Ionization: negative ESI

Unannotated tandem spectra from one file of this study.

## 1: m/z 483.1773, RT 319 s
m/z 61.9884 intensiteit 6274
m/z 175.0274 intensiteit 4802
m/z 351.1108 intensiteit 6440
m/z 420.1814 intensiteit 10000

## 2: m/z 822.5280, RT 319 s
m/z 202.0788 intensiteit 1007
m/z 384.2617 intensiteit 572
m/z 385.2640 intensiteit 1017
m/z 386.2663 intensiteit 785
m/z 685.4958 intensiteit 833
m/z 713.5009 intensiteit 1232
m/z 714.5045 intensiteit 1746
m/z 715.5067 intensiteit 6064
m/z 759.5324 intensiteit 2966
m/z 822.5286 intensiteit 10000

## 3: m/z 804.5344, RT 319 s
m/z 91.0584 intensiteit 564
m/z 756.5240 intensiteit 5620
m/z 757.5270 intensiteit 2465
m/z 758.5300 intensiteit 591
m/z 792.5012 intensiteit 5703
m/z 793.5041 intensiteit 2461
m/z 794.4998 intensiteit 2288
m/z 795.5018 intensiteit 837
m/z 802.5300 intensiteit 10000
m/z 804.5356 intensiteit 1238

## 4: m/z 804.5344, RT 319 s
m/z 202.0788 intensiteit 909
m/z 398.2769 intensiteit 825
m/z 399.2805 intensiteit 809
m/z 696.5039 intensiteit 748
m/z 697.5065 intensiteit 5967
m/z 713.5006 intensiteit 287
m/z 714.5038 intensiteit 1199
m/z 741.5328 intensiteit 2856
m/z 758.5306 intensiteit 1335
m/z 804.5283 intensiteit 10000

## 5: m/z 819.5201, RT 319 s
m/z 91.0586 intensiteit 506
m/z 202.0788 intensiteit 594
m/z 366.2504 intensiteit 450
m/z 384.2611 intensiteit 2917
m/z 414.2722 intensiteit 375
m/z 682.4860 intensiteit 847
m/z 712.4974 intensiteit 7422
m/z 713.4980 intensiteit 513
m/z 756.5234 intensiteit 3579
m/z 819.5192 intensiteit 10000

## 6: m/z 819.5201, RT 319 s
m/z 91.0591 intensiteit 508
m/z 202.0788 intensiteit 908
m/z 366.2508 intensiteit 526
m/z 384.2617 intensiteit 2942
m/z 414.2718 intensiteit 528
m/z 682.4878 intensiteit 1262
m/z 712.4984 intensiteit 9370
m/z 713.5004 intensiteit 735
m/z 756.5246 intensiteit 4192
m/z 819.5203 intensiteit 10000

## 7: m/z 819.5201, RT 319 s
m/z 91.0591 intensiteit 490
m/z 202.0788 intensiteit 1171
m/z 366.2508 intensiteit 462
m/z 384.2615 intensiteit 2164
m/z 414.2720 intensiteit 398
m/z 682.4865 intensiteit 920
m/z 712.4977 intensiteit 6704
m/z 713.5007 intensiteit 574
m/z 756.5240 intensiteit 3137
m/z 819.5197 intensiteit 10000

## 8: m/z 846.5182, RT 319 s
m/z 88.9882 intensiteit 10000
m/z 94.0590 intensiteit 428
m/z 202.0788 intensiteit 608
m/z 384.2616 intensiteit 975
m/z 682.4911 intensiteit 409
m/z 712.4991 intensiteit 3069
m/z 756.5255 intensiteit 2744
m/z 846.5209 intensiteit 8213

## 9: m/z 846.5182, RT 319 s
m/z 88.9881 intensiteit 10000
m/z 94.0589 intensiteit 421
m/z 202.0788 intensiteit 880
m/z 384.2616 intensiteit 983
m/z 682.4875 intensiteit 533
m/z 712.4981 intensiteit 3044
m/z 756.5244 intensiteit 2690
m/z 846.5200 intensiteit 8252

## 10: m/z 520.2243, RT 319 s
m/z 519.2229 intensiteit 1439
m/z 520.2242 intensiteit 10000

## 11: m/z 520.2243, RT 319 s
m/z 202.0788 intensiteit 759
m/z 407.1275 intensiteit 1860
m/z 451.1541 intensiteit 9658
m/z 452.1569 intensiteit 536
m/z 520.2245 intensiteit 10000

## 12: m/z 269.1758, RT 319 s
m/z 269.1758 intensiteit 10000

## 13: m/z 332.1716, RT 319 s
m/z 332.1717 intensiteit 10000

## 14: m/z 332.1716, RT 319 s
m/z 61.9884 intensiteit 1237
m/z 202.0788 intensiteit 1229
m/z 269.1758 intensiteit 10000

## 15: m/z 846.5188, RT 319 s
m/z 88.9881 intensiteit 10000
m/z 202.0788 intensiteit 724
m/z 712.4981 intensiteit 2271

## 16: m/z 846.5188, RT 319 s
m/z 88.9880 intensiteit 10000
m/z 202.0788 intensiteit 789
m/z 712.4971 intensiteit 2241

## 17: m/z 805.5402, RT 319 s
m/z 96.9601 intensiteit 4128
m/z 202.0788 intensiteit 4346
m/z 384.2610 intensiteit 2408
m/z 385.2643 intensiteit 2383
m/z 712.4969 intensiteit 2245
m/z 713.5003 intensiteit 2217
m/z 714.5042 intensiteit 2908
m/z 715.5066 intensiteit 8921
m/z 758.5297 intensiteit 1808
m/z 759.5323 intensiteit 10000

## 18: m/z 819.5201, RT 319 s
m/z 91.0591 intensiteit 503
m/z 202.0788 intensiteit 903
m/z 297.2192 intensiteit 308
m/z 366.2513 intensiteit 511
m/z 384.2613 intensiteit 2766
m/z 682.4876 intensiteit 772
m/z 712.4978 intensiteit 6353
m/z 713.4990 intensiteit 415
m/z 756.5240 intensiteit 3625
m/z 819.5197 intensiteit 10000

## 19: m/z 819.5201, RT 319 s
m/z 91.0591 intensiteit 503
m/z 366.2506 intensiteit 536
m/z 384.2613 intensiteit 2240
m/z 414.2716 intensiteit 471
m/z 682.4871 intensiteit 1169
m/z 712.4982 intensiteit 7329
m/z 713.4996 intensiteit 649
m/z 756.5238 intensiteit 3301
m/z 757.5256 intensiteit 298
m/z 819.5201 intensiteit 10000

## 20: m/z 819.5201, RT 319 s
m/z 202.0788 intensiteit 1271
m/z 366.2503 intensiteit 724
m/z 384.2612 intensiteit 2800
m/z 682.4872 intensiteit 1470
m/z 712.4976 intensiteit 8677
m/z 713.5001 intensiteit 839
m/z 756.5235 intensiteit 3604
m/z 819.5190 intensiteit 10000

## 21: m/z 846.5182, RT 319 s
m/z 88.9880 intensiteit 10000
m/z 94.0588 intensiteit 461
m/z 202.0788 intensiteit 824
m/z 384.2610 intensiteit 1042
m/z 682.4858 intensiteit 486
m/z 712.4973 intensiteit 2903
m/z 756.5236 intensiteit 3052
m/z 846.5189 intensiteit 9048

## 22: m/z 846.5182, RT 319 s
m/z 88.9881 intensiteit 10000
m/z 202.0788 intensiteit 474
m/z 384.2614 intensiteit 967
m/z 682.4887 intensiteit 475
m/z 712.4979 intensiteit 2805
m/z 756.5242 intensiteit 2200
m/z 846.5200 intensiteit 6572

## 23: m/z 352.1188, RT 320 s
m/z 351.1112 intensiteit 861
m/z 352.1187 intensiteit 10000

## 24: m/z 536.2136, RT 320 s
m/z 536.2133 intensiteit 10000

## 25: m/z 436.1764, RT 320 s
m/z 436.1764 intensiteit 10000

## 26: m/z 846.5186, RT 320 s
m/z 88.9880 intensiteit 10000
m/z 384.2609 intensiteit 1089
m/z 682.4875 intensiteit 448
m/z 712.4975 intensiteit 3042
m/z 756.5237 intensiteit 2458
m/z 846.5197 intensiteit 7612

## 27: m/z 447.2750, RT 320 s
m/z 447.2751 intensiteit 10000

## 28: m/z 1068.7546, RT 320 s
m/z 270.2187 intensiteit 437
m/z 297.2184 intensiteit 468
m/z 366.2508 intensiteit 931
m/z 384.2614 intensiteit 4309
m/z 414.2719 intensiteit 459
m/z 682.4872 intensiteit 1087
m/z 712.4977 intensiteit 8486
m/z 713.5002 intensiteit 857
m/z 756.5239 intensiteit 10000
m/z 757.5256 intensiteit 1021

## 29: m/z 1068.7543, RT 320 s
m/z 311.2228 intensiteit 10000
m/z 312.2262 intensiteit 1998
m/z 623.4530 intensiteit 944
m/z 1068.7543 intensiteit 1688

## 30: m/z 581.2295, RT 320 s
m/z 581.2296 intensiteit 10000
